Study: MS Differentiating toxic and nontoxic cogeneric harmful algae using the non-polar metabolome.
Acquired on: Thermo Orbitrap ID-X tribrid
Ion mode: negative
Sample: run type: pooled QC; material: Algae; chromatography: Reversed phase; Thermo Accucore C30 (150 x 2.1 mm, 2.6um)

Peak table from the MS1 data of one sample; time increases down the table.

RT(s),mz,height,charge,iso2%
102,585.318,2.6e5,-,-
102,411.254,2.3e5,-,-
102,479.339,1.7e5,-,-
102,771.381,1.5e5,1,-
102,433.281,1.4e5,-,-
102,788.975,1.6e5,-,-
102,551.360,1.2e5,-,-
103,596.336,8.1e5,1,-
103,546.345,7.4e5,1,-
103,371.280,5.9e5,1,-
103,674.352,5.5e5,1,-
103,455.338,4.6e5,1,-
103,439.307,4.4e5,-,-
103,441.253,2.2e5,-,-
103,720.344,1.8e5,1,-
103,557.369,1.4e5,-,-
103,1235.719,1.4e5,-,-
103,1729.099,1.3e5,1,-
103,581.369,1.2e5,-,-
104,441.323,7.9e5,1,-
104,539.360,2.9e5,-,-
104,1144.680,2.8e5,1,-
104,569.369,2.4e5,-,-
104,525.345,2.1e5,-,-
104,651.300,1.9e5,-,-
104,736.323,1.6e5,-,-
104,573.283,1.3e5,-,-
104,467.302,1.2e5,-,-
104,423.312,4.8e5,-,-
104,365.269,4.8e5,1,-
104,562.253,3.7e5,1,-
104,457.318,3.6e5,1,-
104,555.353,2.0e5,-,-
104,446.245,1.4e5,-,-
104,655.406,1.3e5,-,-
104,565.374,1.3e5,-,-
104,234.150,1.3e5,-,-
105,465.323,1.9e5,-,-
105,537.345,1.9e5,-,-
105,357.301,1.7e5,-,-
105,625.395,1.4e5,1,-
105,357.207,1.4e5,-,-
105,339.254,7.7e5,1,-
105,559.312,5.1e5,1,-
105,483.333,4.6e5,-,-
105,328.257,2.2e5,-,-
105,393.251,1.3e5,-,-
105,673.414,1.2e5,-,-
105,546.332,1.2e5,-,-
106,666.386,6.2e5,1,-
106,577.301,6.2e5,1,-
106,385.259,2.1e5,-,-
106,421.220,1.2e5,-,-
106,250.145,3.8e5,-,-
107,392.247,4.6e5,-,-
107,327.191,2.9e5,-,-
107,393.172,1.3e5,-,-
107,520.350,4.6e5,1,-
107,429.322,2.1e5,-,-
107,653.301,1.7e5,-,-
108,311.259,3.1e5,-,-
108,170.833,2.5e5,-,-
108,200.859,1.8e5,-,-
108,424.315,1.6e5,-,-
108,471.333,1.4e5,-,-
108,313.239,5.3e5,1,-
108,481.258,2.9e5,-,-
108,1023.518,1.6e5,-,-
108,713.951,1.4e5,-,-
108,609.383,1.3e5,-,-
109,691.349,4.3e5,1,-
109,656.401,2.8e5,1,-
109,857.433,2.2e5,-,-
109,371.316,2.0e5,-,-
109,484.337,1.6e5,-,-
109,571.290,1.6e5,-,-
109,731.365,1.4e5,-,-
109,449.236,1.3e5,-,-
109,528.364,1.2e5,-,-
109,391.001,1.2e5,-,-
109,635.307,1.2e5,-,-
110,383.259,5.1e5,1,-
110,379.285,2.8e5,1,-
110,423.236,2.2e5,-,-
110,1021.502,1.8e5,-,-
110,313.275,1.8e5,-,-
110,641.336,1.3e5,-,-
110,369.207,1.2e5,-,-
110,608.380,4.2e5,-,-
110,719.365,1.6e5,-,-
110,1039.513,1.3e5,1,-
111,341.269,8.2e5,1,-
111,507.274,6.0e5,1,-
111,399.312,4.5e5,-,-
111,571.385,2.0e5,-,-
111,909.449,1.8e5,1,-
111,506.162,1.3e5,-,-
111,192.989,1.2e5,-,-
111,701.210,1.2e5,-,-
111,418.263,1.2e5,-,-
